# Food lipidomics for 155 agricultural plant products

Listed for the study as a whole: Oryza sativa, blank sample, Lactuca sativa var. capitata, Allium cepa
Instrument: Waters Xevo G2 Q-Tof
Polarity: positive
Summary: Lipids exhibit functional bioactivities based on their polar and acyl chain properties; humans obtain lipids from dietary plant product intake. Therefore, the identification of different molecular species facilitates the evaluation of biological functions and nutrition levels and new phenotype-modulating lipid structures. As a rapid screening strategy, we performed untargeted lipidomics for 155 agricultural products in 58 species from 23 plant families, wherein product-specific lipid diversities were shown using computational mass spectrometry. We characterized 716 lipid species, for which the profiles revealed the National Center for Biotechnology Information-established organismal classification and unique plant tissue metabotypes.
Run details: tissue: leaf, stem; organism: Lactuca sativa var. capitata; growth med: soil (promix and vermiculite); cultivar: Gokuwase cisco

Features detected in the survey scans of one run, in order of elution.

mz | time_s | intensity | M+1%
895.831 | 551 | 4.1e2 | -
690.520 | 551 | 4.0e2 | -
1069.699 | 551 | 4.0e2 | -
870.715 | 551 | 3.0e2 | -
894.541 | 551 | 5.5e2 | -
850.740 | 552 | 1.0e3 | -
680.641 | 552 | 9.8e2 | -
383.366 | 552 | 7.9e2 | -
721.742 | 552 | 5.1e2 | -
879.078 | 552 | 4.4e2 | -
747.753 | 552 | 2.8e2 | -
1122.960 | 552 | 2.8e2 | -
879.567 | 552 | 4.6e2 | -
693.626 | 552 | 4.2e2 | -
1013.773 | 552 | 3.1e2 | -
681.632 | 553 | 7.2e2 | 25
1019.878 | 553 | 6.2e2 | -
877.781 | 553 | 5.5e2 | -
780.548 | 553 | 3.9e2 | -
998.813 | 554 | 9.5e2 | -
1082.707 | 554 | 8.6e2 | -
1021.892 | 554 | 8.4e2 | 63
167.034 | 554 | 3.1e2 | -
537.449 | 554 | 6.6e2 | -
1108.924 | 554 | 6.6e2 | 72
1084.711 | 554 | 5.4e2 | -
869.684 | 554 | 3.4e2 | -
1083.725 | 555 | 9.8e2 | -
890.043 | 555 | 5.7e2 | 69
784.552 | 555 | 5.3e2 | -
954.872 | 555 | 3.6e2 | -
998.794 | 556 | 8.9e2 | -
852.803 | 556 | 6.8e2 | -
1083.747 | 556 | 6.6e2 | 35
729.726 | 556 | 4.8e2 | -
693.637 | 556 | 4.4e2 | -
1122.933 | 556 | 4.3e2 | -
575.508 | 556 | 4.2e2 | -
889.770 | 556 | 4.1e2 | -
1019.848 | 556 | 3.6e2 | -
